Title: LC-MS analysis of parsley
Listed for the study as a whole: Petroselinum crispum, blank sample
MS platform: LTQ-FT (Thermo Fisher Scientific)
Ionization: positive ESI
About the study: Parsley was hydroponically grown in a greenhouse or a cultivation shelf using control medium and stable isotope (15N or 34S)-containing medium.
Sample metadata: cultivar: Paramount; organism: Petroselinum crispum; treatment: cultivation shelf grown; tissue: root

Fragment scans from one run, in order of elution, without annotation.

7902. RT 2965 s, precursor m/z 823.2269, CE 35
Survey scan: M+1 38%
271.077;733
313.052;14
403.156;11
433.189;64
475.295;29
501.202;16
519.165;999
557.276;22
575.300;82
805.280;35

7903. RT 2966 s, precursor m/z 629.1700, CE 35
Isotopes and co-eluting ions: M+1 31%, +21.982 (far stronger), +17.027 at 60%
273.297;117
291.147;525
336.283;114
343.105;128
380.272;640
408.296;96
436.718;115
453.408;176
481.416;124
499.244;149
500.262;208
507.651;236
508.534;247
525.131;161
527.223;113
538.835;126
547.723;109
552.235;117
554.721;142
555.356;104
568.580;128
585.138;340
589.313;144
592.914;209
600.527;142
610.318;609
611.431;999
612.200;100

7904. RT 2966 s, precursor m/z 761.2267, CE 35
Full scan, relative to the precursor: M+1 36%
271.094;999
313.166;251
331.154;162
355.165;221
409.246;257
419.302;135
421.225;137
432.994;208
439.106;195
455.281;135
457.257;128
463.188;251
503.153;110
517.346;95
525.235;170
542.843;174
543.463;103
563.437;110
581.390;166
639.385;108
657.123;189
675.224;271
694.461;114
713.580;147
717.065;306
724.951;111
742.806;304
743.483;474

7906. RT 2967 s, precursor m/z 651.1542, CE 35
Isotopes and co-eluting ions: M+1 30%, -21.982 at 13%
271.094;999
313.173;11
403.228;27
433.120;55
475.156;36
501.268;11
519.143;629
565.112;50

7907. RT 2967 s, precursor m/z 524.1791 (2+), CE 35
162.019;18
179.041;54
308.152;131
370.757;18
386.398;26
395.300;35
399.365;26
408.272;69
413.349;39
422.180;42
432.868;16
441.841;124
450.853;900
459.765;999
477.695;36
486.787;222
487.484;20
515.269;179
515.899;29
575.405;17
593.375;35
611.210;31
619.083;17
722.451;30
740.381;143
742.316;21
748.177;43
771.363;22

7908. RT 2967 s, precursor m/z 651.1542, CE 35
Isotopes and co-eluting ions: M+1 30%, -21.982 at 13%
271.074;999
272.175;122
313.090;17
403.242;23
433.149;48
475.203;39
519.158;610
520.260;124
565.160;52
566.225;13
633.338;11

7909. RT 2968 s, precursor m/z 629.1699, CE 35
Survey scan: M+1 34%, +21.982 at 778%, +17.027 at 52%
291.213;319
363.240;214
380.467;685
390.699;141
395.374;179
425.478;114
466.273;107
470.557;115
481.147;243
498.789;143
499.837;131
508.071;180
521.241;254
537.886;155
555.318;165
564.982;115
566.572;107
567.191;141
569.324;236
583.455;189
584.437;252
585.435;196
587.530;287
606.342;232
608.375;118
610.391;565
611.507;999
619.320;345

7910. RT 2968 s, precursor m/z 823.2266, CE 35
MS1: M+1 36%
271.092;577
272.119;34
433.106;77
434.108;14
475.301;19
501.135;14
519.181;999
520.224;111
557.264;19
575.190;69
576.237;16
737.232;16
805.633;15

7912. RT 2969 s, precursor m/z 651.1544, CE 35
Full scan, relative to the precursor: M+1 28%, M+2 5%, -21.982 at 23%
271.124;999
272.095;126
403.149;31
433.160;40
434.177;12
475.180;40
519.187;613
520.282;133
565.158;55
566.134;11
607.225;12

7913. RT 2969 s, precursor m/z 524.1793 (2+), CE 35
179.062;47
308.158;128
377.147;20
386.140;21
386.846;16
395.295;39
399.194;19
408.274;70
408.940;31
413.097;27
422.390;38
441.961;117
450.887;999
451.873;21
459.877;986
460.718;23
477.886;25
486.871;221
506.498;16
515.412;208
593.364;39
594.319;28
722.355;28
740.240;131
741.388;31
742.422;19
748.363;20
771.368;18

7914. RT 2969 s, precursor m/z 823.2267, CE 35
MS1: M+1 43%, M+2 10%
271.108;606
272.104;26
313.255;13
433.181;76
475.184;24
501.163;13
519.159;999
520.191;67
557.328;17
575.258;69
805.270;19

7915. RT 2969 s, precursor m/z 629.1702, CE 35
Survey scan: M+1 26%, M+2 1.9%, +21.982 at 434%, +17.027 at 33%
291.182;526
292.148;344
299.944;116
363.323;98
380.404;123
381.303;270
412.259;126
431.424;116
437.799;138
441.183;113
465.447;128
483.216;362
497.545;414
502.134;123
510.133;124
514.339;308
522.489;107
548.303;157
550.354;100
555.270;324
564.512;270
570.634;115
579.423;230
593.284;158
598.590;147
611.275;851
612.432;999
620.919;98
